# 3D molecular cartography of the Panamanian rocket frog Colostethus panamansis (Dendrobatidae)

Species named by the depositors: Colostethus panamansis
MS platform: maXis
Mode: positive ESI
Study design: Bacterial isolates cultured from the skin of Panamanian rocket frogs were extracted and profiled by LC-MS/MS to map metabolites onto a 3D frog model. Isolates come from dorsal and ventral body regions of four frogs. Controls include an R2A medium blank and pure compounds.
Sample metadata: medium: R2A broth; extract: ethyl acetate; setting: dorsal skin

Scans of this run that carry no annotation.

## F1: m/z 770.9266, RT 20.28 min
| peak | m/z | RelativeIntensity [%] |
| ---: | ---: | ---: |
| 1 | 158.979 | 9 |
| 2 | 218.936 | 1 |
| 3 | 226.972 | 100 |
| 4 | 227.974 | 2 |
| 5 | 228.985 | 3 |
| 6 | 294.963 | 6 |
| 7 | 295.966 | 1 |
| 8 | 301.019 | 1 |
| 9 | 311.038 | 1 |
| 10 | 362.961 | 29 |
| 11 | 364.962 | 1 |
| 12 | 377.281 | 1 |
| 13 | 430.955 | 17 |
| 14 | 431.956 | 2 |
| 15 | 498.943 | 2 |
| 16 | 505.022 | 1 |
| 17 | 627.585 | 1 |

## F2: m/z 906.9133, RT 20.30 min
| peak | m/z | RelativeIntensity [%] |
| ---: | ---: | ---: |
| 1 | 158.980 | 9 |
| 2 | 159.024 | 2 |
| 3 | 216.966 | 2 |
| 4 | 226.973 | 100 |
| 5 | 227.976 | 6 |
| 6 | 228.982 | 1 |
| 7 | 238.034 | 2 |
| 8 | 248.118 | 1 |
| 9 | 294.965 | 11 |
| 10 | 295.966 | 2 |
| 11 | 306.968 | 2 |
| 12 | 341.045 | 1 |
| 13 | 352.931 | 1 |
| 14 | 353.187 | 1 |
| 15 | 361.043 | 2 |
| 16 | 361.156 | 1 |
| 17 | 362.962 | 62 |
| 18 | 363.063 | 2 |
| 19 | 363.969 | 6 |
| 20 | 420.936 | 2 |
| 21 | 429.133 | 2 |
| 22 | 430.954 | 64 |
| 23 | 431.961 | 3 |
| 24 | 437.080 | 1 |
| 25 | 498.948 | 18 |
| 26 | 499.959 | 2 |
| 27 | 514.281 | 2 |
| 28 | 566.943 | 10 |
| 29 | 567.943 | 2 |
| 30 | 634.942 | 5 |
| 31 | 643.037 | 2 |
| 32 | 658.896 | 1 |
| 33 | 702.959 | 2 |
| 34 | 703.929 | 2 |
| 35 | 770.923 | 3 |
| 36 | 803.259 | 1 |

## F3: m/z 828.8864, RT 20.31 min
| peak | m/z | RelativeIntensity [%] |
| ---: | ---: | ---: |
| 1 | 111.053 | 4 |
| 2 | 128.967 | 5 |
| 3 | 158.977 | 18 |
| 4 | 173.110 | 5 |
| 5 | 209.135 | 5 |
| 6 | 213.938 | 4 |
| 7 | 216.944 | 38 |
| 8 | 218.942 | 11 |
| 9 | 226.973 | 100 |
| 10 | 227.991 | 4 |
| 11 | 242.945 | 4 |
| 12 | 251.050 | 6 |
| 13 | 254.971 | 4 |
| 14 | 282.995 | 5 |
| 15 | 284.933 | 4 |
| 16 | 294.975 | 5 |
| 17 | 329.006 | 4 |
| 18 | 340.960 | 4 |
| 19 | 352.930 | 36 |
| 20 | 354.888 | 4 |
| 21 | 354.929 | 9 |
| 22 | 362.960 | 19 |
| 23 | 365.075 | 4 |
| 24 | 377.195 | 4 |
| 25 | 420.920 | 27 |
| 26 | 422.926 | 7 |
| 27 | 430.956 | 12 |
| 28 | 488.912 | 13 |
| 29 | 490.946 | 4 |
| 30 | 498.928 | 4 |
| 31 | 509.345 | 4 |
| 32 | 561.172 | 4 |
| 33 | 614.879 | 4 |
| 34 | 637.294 | 4 |
| 35 | 644.933 | 4 |
| 36 | 713.573 | 4 |

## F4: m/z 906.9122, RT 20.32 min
| peak | m/z | RelativeIntensity [%] |
| ---: | ---: | ---: |
| 1 | 158.977 | 11 |
| 2 | 165.009 | 1 |
| 3 | 200.972 | 1 |
| 4 | 224.088 | 1 |
| 5 | 226.848 | 1 |
| 6 | 226.973 | 100 |
| 7 | 227.022 | 1 |
| 8 | 227.975 | 3 |
| 9 | 228.972 | 1 |
| 10 | 242.947 | 1 |
| 11 | 294.965 | 10 |
| 12 | 297.020 | 2 |
| 13 | 299.088 | 2 |
| 14 | 303.008 | 1 |
| 15 | 362.960 | 43 |
| 16 | 364.968 | 2 |
| 17 | 372.131 | 1 |
| 18 | 377.276 | 1 |
| 19 | 420.919 | 1 |
| 20 | 430.955 | 43 |
| 21 | 431.956 | 4 |
| 22 | 432.950 | 2 |
| 23 | 495.169 | 1 |
| 24 | 498.948 | 19 |
| 25 | 500.954 | 1 |
| 26 | 566.947 | 8 |
| 27 | 567.946 | 2 |
| 28 | 624.936 | 1 |
| 29 | 634.939 | 4 |
| 30 | 702.940 | 3 |
| 31 | 777.671 | 1 |
| 32 | 828.877 | 1 |
| 33 | 873.650 | 1 |

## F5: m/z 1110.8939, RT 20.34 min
| peak | m/z | RelativeIntensity [%] |
| ---: | ---: | ---: |
| 1 | 158.983 | 5 |
| 2 | 200.970 | 5 |
| 3 | 226.972 | 56 |
| 4 | 227.983 | 4 |
| 5 | 242.951 | 8 |
| 6 | 259.081 | 3 |
| 7 | 294.973 | 16 |
| 8 | 298.062 | 5 |
| 9 | 354.940 | 5 |
| 10 | 362.960 | 44 |
| 11 | 364.959 | 4 |
| 12 | 369.981 | 3 |
| 13 | 404.941 | 4 |
| 14 | 430.957 | 100 |
| 15 | 431.969 | 3 |
| 16 | 432.946 | 6 |
| 17 | 478.927 | 4 |
| 18 | 495.498 | 3 |
| 19 | 498.948 | 39 |
| 20 | 499.953 | 4 |
| 21 | 508.282 | 4 |
| 22 | 556.900 | 6 |
| 23 | 566.947 | 48 |
| 24 | 567.919 | 4 |
| 25 | 634.943 | 24 |
| 26 | 635.939 | 7 |
| 27 | 702.936 | 47 |
| 28 | 703.919 | 4 |
| 29 | 770.924 | 18 |
| 30 | 771.915 | 4 |
| 31 | 828.912 | 4 |
| 32 | 838.916 | 17 |
| 33 | 906.912 | 5 |
| 34 | 983.584 | 3 |
| 35 | 1042.919 | 5 |
| 36 | 1067.667 | 4 |

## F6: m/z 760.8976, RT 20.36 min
| peak | m/z | RelativeIntensity [%] |
| ---: | ---: | ---: |
| 1 | 158.980 | 22 |
| 2 | 159.980 | 4 |
| 3 | 176.088 | 4 |
| 4 | 200.974 | 6 |
| 5 | 215.008 | 4 |
| 6 | 216.942 | 54 |
| 7 | 217.122 | 4 |
| 8 | 218.941 | 18 |
| 9 | 226.973 | 100 |
| 10 | 242.947 | 6 |
| 11 | 247.228 | 4 |
| 12 | 250.922 | 5 |
| 13 | 268.981 | 4 |
| 14 | 270.995 | 4 |
| 15 | 277.166 | 4 |
| 16 | 283.008 | 7 |
| 17 | 284.939 | 5 |
| 18 | 285.965 | 4 |
| 19 | 312.987 | 4 |
| 20 | 336.951 | 5 |
| 21 | 352.931 | 32 |
| 22 | 354.942 | 8 |
| 23 | 362.961 | 17 |
| 24 | 419.009 | 4 |
| 25 | 420.923 | 17 |
| 26 | 421.000 | 4 |
| 27 | 422.917 | 9 |
| 28 | 429.402 | 4 |
| 29 | 430.955 | 8 |
| 30 | 487.016 | 5 |
| 31 | 488.921 | 4 |
| 32 | 540.943 | 4 |
| 33 | 591.160 | 4 |
| 34 | 621.013 | 4 |
| 35 | 645.543 | 4 |
| 36 | 673.556 | 4 |

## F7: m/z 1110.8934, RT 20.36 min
| peak | m/z | RelativeIntensity [%] |
| ---: | ---: | ---: |
| 1 | 158.977 | 26 |
| 2 | 226.971 | 98 |
| 3 | 228.975 | 7 |
| 4 | 242.949 | 7 |
| 5 | 245.109 | 7 |
| 6 | 294.966 | 27 |
| 7 | 362.959 | 66 |
| 8 | 363.967 | 7 |
| 9 | 377.284 | 9 |
| 10 | 430.954 | 100 |
| 11 | 431.022 | 6 |
| 12 | 431.954 | 11 |
| 13 | 432.016 | 6 |
| 14 | 465.264 | 6 |
| 15 | 498.943 | 50 |
| 16 | 540.938 | 9 |
| 17 | 565.022 | 5 |
| 18 | 566.946 | 50 |
| 19 | 567.932 | 7 |
| 20 | 634.938 | 30 |
| 21 | 634.993 | 7 |
| 22 | 640.087 | 6 |
| 23 | 702.933 | 53 |
| 24 | 703.952 | 8 |
| 25 | 704.934 | 6 |
| 26 | 709.541 | 5 |
| 27 | 770.919 | 21 |
| 28 | 771.941 | 5 |
| 29 | 838.909 | 10 |
| 30 | 838.946 | 9 |
| 31 | 849.223 | 7 |
| 32 | 906.894 | 6 |
| 33 | 906.933 | 7 |
| 34 | 976.052 | 7 |
| 35 | 1014.220 | 6 |
| 36 | 1026.628 | 6 |

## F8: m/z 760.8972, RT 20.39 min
| peak | m/z | RelativeIntensity [%] |
| ---: | ---: | ---: |
| 1 | 158.979 | 23 |
| 2 | 174.027 | 4 |
| 3 | 185.011 | 4 |
| 4 | 200.971 | 5 |
| 5 | 216.944 | 43 |
| 6 | 218.939 | 6 |
| 7 | 226.973 | 100 |
| 8 | 227.976 | 10 |
| 9 | 234.935 | 3 |
| 10 | 246.080 | 4 |
| 11 | 284.940 | 9 |
| 12 | 284.965 | 6 |
| 13 | 292.022 | 3 |
| 14 | 294.966 | 6 |
| 15 | 330.976 | 4 |
| 16 | 352.933 | 23 |
| 17 | 354.922 | 14 |
| 18 | 359.249 | 3 |
| 19 | 362.963 | 18 |
| 20 | 377.287 | 6 |
| 21 | 404.958 | 4 |
| 22 | 418.970 | 6 |
| 23 | 420.921 | 11 |
| 24 | 421.012 | 4 |
| 25 | 422.920 | 10 |
| 26 | 430.962 | 4 |
| 27 | 477.166 | 5 |
| 28 | 478.251 | 4 |
| 29 | 491.061 | 3 |
| 30 | 530.953 | 3 |
| 31 | 634.942 | 3 |
| 32 | 678.894 | 4 |
| 33 | 691.564 | 4 |
| 34 | 692.975 | 4 |
| 35 | 696.324 | 4 |
| 36 | 721.585 | 3 |

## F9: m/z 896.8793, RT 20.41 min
| peak | m/z | RelativeIntensity [%] |
| ---: | ---: | ---: |
| 1 | 100.092 | 6 |
| 2 | 109.108 | 13 |
| 3 | 158.980 | 32 |
| 4 | 164.997 | 6 |
| 5 | 216.945 | 32 |
| 6 | 218.940 | 9 |
| 7 | 226.942 | 6 |
| 8 | 226.973 | 100 |
| 9 | 234.250 | 6 |
| 10 | 256.854 | 6 |
| 11 | 283.004 | 7 |
| 12 | 284.935 | 7 |
| 13 | 284.963 | 7 |
| 14 | 286.104 | 6 |
| 15 | 336.956 | 7 |
| 16 | 352.927 | 34 |
| 17 | 354.928 | 22 |
| 18 | 362.958 | 16 |
| 19 | 420.920 | 34 |
| 20 | 421.052 | 6 |
| 21 | 422.920 | 9 |
| 22 | 430.958 | 30 |
| 23 | 488.920 | 18 |
| 24 | 505.389 | 8 |
| 25 | 508.943 | 7 |
| 26 | 556.907 | 16 |
| 27 | 561.486 | 6 |
| 28 | 589.571 | 17 |
| 29 | 590.586 | 22 |
| 30 | 594.575 | 8 |
| 31 | 633.231 | 6 |
| 32 | 662.912 | 6 |
| 33 | 664.939 | 7 |
| 34 | 747.585 | 6 |
| 35 | 813.635 | 6 |
| 36 | 893.645 | 6 |

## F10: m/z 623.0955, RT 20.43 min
| peak | m/z | RelativeIntensity [%] |
| ---: | ---: | ---: |
| 1 | 126.002 | 4 |
| 2 | 158.979 | 9 |
| 3 | 204.989 | 4 |
| 4 | 216.945 | 16 |
| 5 | 226.973 | 25 |
| 6 | 274.951 | 6 |
| 7 | 287.979 | 3 |
| 8 | 290.955 | 6 |
| 9 | 291.972 | 4 |
| 10 | 309.980 | 4 |
| 11 | 311.974 | 4 |
| 12 | 312.036 | 3 |
| 13 | 331.987 | 11 |
| 14 | 349.994 | 4 |
| 15 | 351.990 | 7 |
| 16 | 352.056 | 4 |
| 17 | 354.967 | 4 |
| 18 | 392.002 | 3 |
| 19 | 394.008 | 24 |
| 20 | 396.000 | 5 |
| 21 | 412.029 | 5 |
| 22 | 414.016 | 19 |
| 23 | 416.010 | 9 |
| 24 | 416.984 | 5 |
| 25 | 456.030 | 10 |
| 26 | 457.040 | 3 |
| 27 | 458.025 | 11 |
| 28 | 476.040 | 22 |
| 29 | 478.034 | 27 |
| 30 | 494.053 | 9 |
| 31 | 540.057 | 78 |
| 32 | 541.061 | 11 |
| 33 | 558.070 | 40 |
| 34 | 559.062 | 4 |
| 35 | 602.078 | 3 |
| 36 | 623.092 | 100 |

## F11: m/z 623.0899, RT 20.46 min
| peak | m/z | RelativeIntensity [%] |
| ---: | ---: | ---: |
| 1 | 158.978 | 5 |
| 2 | 168.016 | 7 |
| 3 | 208.982 | 6 |
| 4 | 216.945 | 15 |
| 5 | 226.975 | 11 |
| 6 | 228.988 | 6 |
| 7 | 246.941 | 6 |
| 8 | 247.949 | 6 |
| 9 | 269.961 | 8 |
| 10 | 274.960 | 7 |
| 11 | 289.973 | 11 |
| 12 | 290.959 | 5 |
| 13 | 329.987 | 7 |
| 14 | 331.984 | 20 |
| 15 | 333.982 | 6 |
| 16 | 350.008 | 6 |
| 17 | 351.994 | 13 |
| 18 | 352.977 | 5 |
| 19 | 374.001 | 8 |
| 20 | 392.021 | 5 |
| 21 | 394.004 | 26 |
| 22 | 412.023 | 7 |
| 23 | 414.012 | 15 |
| 24 | 416.011 | 23 |
| 25 | 456.028 | 23 |
| 26 | 457.036 | 5 |
| 27 | 458.032 | 11 |
| 28 | 476.037 | 23 |
| 29 | 477.043 | 5 |
| 30 | 478.033 | 44 |
| 31 | 479.065 | 5 |
| 32 | 494.052 | 5 |
| 33 | 540.057 | 100 |
| 34 | 541.055 | 13 |
| 35 | 558.066 | 38 |
| 36 | 623.090 | 98 |

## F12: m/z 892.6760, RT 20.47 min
| peak | m/z | RelativeIntensity [%] |
| ---: | ---: | ---: |
| 1 | 132.990 | 4 |
| 2 | 134.073 | 4 |
| 3 | 152.085 | 12 |
| 4 | 154.037 | 4 |
| 5 | 158.981 | 6 |
| 6 | 188.109 | 6 |
| 7 | 206.043 | 4 |
| 8 | 218.945 | 5 |
| 9 | 220.057 | 7 |
| 10 | 226.973 | 5 |
| 11 | 228.097 | 4 |
| 12 | 250.069 | 5 |
| 13 | 268.091 | 4 |
| 14 | 286.099 | 5 |
| 15 | 290.069 | 6 |
| 16 | 304.111 | 7 |
| 17 | 308.077 | 8 |
| 18 | 326.092 | 12 |
| 19 | 327.102 | 4 |
| 20 | 339.329 | 5 |
| 21 | 362.969 | 5 |
| 22 | 404.962 | 4 |
| 23 | 420.926 | 7 |
| 24 | 521.278 | 4 |
| 25 | 572.244 | 4 |
| 26 | 588.584 | 4 |
| 27 | 589.580 | 100 |
| 28 | 590.587 | 35 |
| 29 | 591.583 | 14 |
| 30 | 593.561 | 6 |
| 31 | 655.181 | 4 |
| 32 | 687.509 | 4 |
| 33 | 730.547 | 4 |
| 34 | 870.362 | 4 |
| 35 | 888.642 | 6 |
| 36 | 889.670 | 5 |

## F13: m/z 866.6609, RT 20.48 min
| peak | m/z | RelativeIntensity [%] |
| ---: | ---: | ---: |
| 1 | 140.079 | 7 |
| 2 | 158.974 | 6 |
| 3 | 169.174 | 3 |
| 4 | 173.114 | 3 |
| 5 | 175.051 | 5 |
| 6 | 188.107 | 17 |
| 7 | 189.114 | 3 |
| 8 | 206.121 | 3 |
| 9 | 206.991 | 3 |
| 10 | 216.941 | 4 |
| 11 | 220.061 | 16 |
| 12 | 229.172 | 3 |
| 13 | 235.143 | 3 |
| 14 | 243.043 | 4 |
| 15 | 251.266 | 4 |
| 16 | 286.104 | 5 |
| 17 | 297.049 | 3 |
| 18 | 304.107 | 7 |
| 19 | 308.868 | 3 |
| 20 | 325.309 | 3 |
| 21 | 409.019 | 6 |
| 22 | 427.075 | 5 |
| 23 | 485.000 | 3 |
| 24 | 530.987 | 4 |
| 25 | 536.883 | 3 |
| 26 | 554.058 | 3 |
| 27 | 563.558 | 100 |
| 28 | 564.563 | 34 |
| 29 | 565.553 | 12 |
| 30 | 580.288 | 3 |
| 31 | 717.470 | 3 |
| 32 | 726.161 | 4 |
| 33 | 756.578 | 3 |
| 34 | 783.616 | 3 |
| 35 | 786.577 | 3 |
| 36 | 800.272 | 3 |

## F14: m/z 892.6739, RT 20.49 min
| peak | m/z | RelativeIntensity [%] |
| ---: | ---: | ---: |
| 1 | 121.113 | 3 |
| 2 | 126.959 | 4 |
| 3 | 156.056 | 3 |
| 4 | 185.157 | 4 |
| 5 | 188.108 | 8 |
| 6 | 192.084 | 3 |
| 7 | 220.063 | 7 |
| 8 | 226.977 | 5 |
| 9 | 228.106 | 5 |
| 10 | 241.167 | 3 |
| 11 | 246.107 | 3 |
| 12 | 250.069 | 5 |
| 13 | 254.103 | 4 |
| 14 | 265.276 | 7 |
| 15 | 268.083 | 4 |
| 16 | 286.095 | 6 |
| 17 | 300.174 | 3 |
| 18 | 304.106 | 4 |
| 19 | 308.082 | 4 |
| 20 | 326.089 | 12 |
| 21 | 339.316 | 4 |
| 22 | 355.246 | 3 |
| 23 | 389.043 | 3 |
| 24 | 558.371 | 4 |
| 25 | 566.983 | 3 |
| 26 | 577.559 | 4 |
| 27 | 589.476 | 3 |
| 28 | 589.573 | 100 |
| 29 | 590.579 | 55 |
| 30 | 591.578 | 9 |
| 31 | 593.522 | 4 |
| 32 | 593.570 | 7 |
| 33 | 808.625 | 4 |
| 34 | 809.650 | 4 |
| 35 | 883.595 | 3 |
| 36 | 889.653 | 4 |

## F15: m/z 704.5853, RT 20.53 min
| peak | m/z | RelativeIntensity [%] |
| ---: | ---: | ---: |
| 1 | 109.111 | 8 |
| 2 | 135.124 | 7 |
| 3 | 137.090 | 7 |
| 4 | 140.079 | 10 |
| 5 | 147.018 | 7 |
| 6 | 150.146 | 7 |
| 7 | 185.095 | 7 |
| 8 | 279.178 | 7 |
| 9 | 280.158 | 13 |
| 10 | 280.925 | 9 |
| 11 | 294.307 | 13 |
| 12 | 313.311 | 19 |
| 13 | 394.441 | 9 |
| 14 | 411.044 | 7 |
| 15 | 427.216 | 7 |
| 16 | 445.242 | 8 |
| 17 | 468.401 | 7 |
| 18 | 469.042 | 8 |
| 19 | 485.195 | 7 |
| 20 | 513.312 | 8 |
| 21 | 514.978 | 7 |
| 22 | 518.118 | 7 |
| 23 | 520.129 | 10 |
| 24 | 532.099 | 7 |
| 25 | 539.076 | 7 |
| 26 | 559.205 | 7 |
| 27 | 561.530 | 11 |
| 28 | 563.561 | 100 |
| 29 | 564.554 | 30 |
| 30 | 565.570 | 17 |
| 31 | 569.279 | 7 |
| 32 | 589.742 | 7 |
| 33 | 600.323 | 7 |
| 34 | 615.339 | 8 |
| 35 | 654.034 | 8 |
| 36 | 681.354 | 7 |

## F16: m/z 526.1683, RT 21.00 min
| peak | m/z | RelativeIntensity [%] |
| ---: | ---: | ---: |
| 1 | 97.081 | 5 |
| 2 | 115.055 | 8 |
| 3 | 116.079 | 5 |
| 4 | 120.091 | 5 |
| 5 | 128.056 | 5 |
| 6 | 132.095 | 6 |
| 7 | 152.070 | 100 |
| 8 | 153.071 | 5 |
| 9 | 153.117 | 5 |
| 10 | 155.131 | 5 |
| 11 | 175.135 | 7 |
| 12 | 194.086 | 6 |
| 13 | 195.026 | 6 |
| 14 | 213.033 | 28 |
| 15 | 244.083 | 5 |
| 16 | 261.061 | 5 |
| 17 | 269.078 | 5 |
| 18 | 296.123 | 11 |
| 19 | 314.137 | 13 |
| 20 | 345.186 | 6 |
| 21 | 349.986 | 5 |
| 22 | 357.409 | 5 |
| 23 | 360.961 | 6 |
| 24 | 364.100 | 5 |
| 25 | 378.208 | 5 |
| 26 | 387.214 | 6 |
| 27 | 406.216 | 6 |
| 28 | 407.244 | 5 |
| 29 | 423.044 | 8 |
| 30 | 436.233 | 5 |
| 31 | 448.240 | 6 |
| 32 | 459.235 | 5 |
| 33 | 460.503 | 7 |
| 34 | 467.302 | 5 |
| 35 | 507.128 | 5 |
| 36 | 515.018 | 6 |
